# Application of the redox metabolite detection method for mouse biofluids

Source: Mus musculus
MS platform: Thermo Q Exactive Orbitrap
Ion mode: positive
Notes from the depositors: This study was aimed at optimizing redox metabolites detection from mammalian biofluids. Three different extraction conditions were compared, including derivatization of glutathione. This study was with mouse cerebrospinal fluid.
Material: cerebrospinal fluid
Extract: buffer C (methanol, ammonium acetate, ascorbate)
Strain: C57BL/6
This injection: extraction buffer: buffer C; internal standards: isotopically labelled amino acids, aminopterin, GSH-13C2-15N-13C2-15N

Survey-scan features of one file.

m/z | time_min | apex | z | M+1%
931.848 | 5.75 | 2.5e4 | - | -
808.736 | 5.75 | 2.4e4 | - | -
173.118 | 5.75 | 2.4e4 | - | -
275.163 | 5.75 | 2.2e4 | - | -
684.611 | 5.75 | 2.1e4 | - | -
476.321 | 5.75 | 1.9e4 | - | -
439.381 | 5.75 | 1.7e4 | - | -
906.843 | 5.75 | 1.7e4 | - | -
820.735 | 5.77 | 2.0e4 | - | -
205.137 | 5.77 | 2.0e4 | - | -
550.217 | 5.77 | 1.9e4 | - | -
228.207 | 5.77 | 1.8e4 | - | -
136.112 | 5.77 | 1.8e4 | - | -
319.284 | 5.77 | 1.8e4 | - | -
151.144 | 5.77 | 1.8e4 | - | -
422.383 | 5.77 | 1.7e4 | - | -
824.766 | 5.77 | 1.6e4 | - | -
235.154 | 5.77 | 1.6e4 | - | -
425.364 | 5.80 | 2.1e4 | - | -
236.059 | 5.80 | 1.9e4 | - | -
905.832 | 5.82 | 2.4e4 | - | -
183.138 | 5.82 | 1.8e4 | - | -
259.190 | 5.82 | 1.6e4 | - | -
191.128 | 5.85 | 2.1e4 | - | -
166.107 | 5.85 | 2.1e4 | - | -
851.786 | 5.85 | 2.1e4 | - | -
111.092 | 5.85 | 1.9e4 | - | -
156.102 | 5.85 | 1.7e4 | - | -
372.319 | 5.85 | 1.7e4 | - | -
288.253 | 5.85 | 1.6e4 | - | -
341.218 | 5.87 | 1.9e4 | - | -
244.932 | 5.90 | 3.9e4 | - | -
136.076 | 5.90 | 2.5e4 | - | -
196.126 | 5.90 | 2.3e4 | - | -
283.225 | 5.90 | 1.7e4 | - | -
213.196 | 5.92 | 2.5e4 | - | -
370.431 | 5.92 | 1.7e4 | - | -
210.170 | 5.92 | 1.5e4 | - | -
157.061 | 5.95 | 4.3e4 | - | -
577.413 | 5.95 | 3.1e4 | - | -
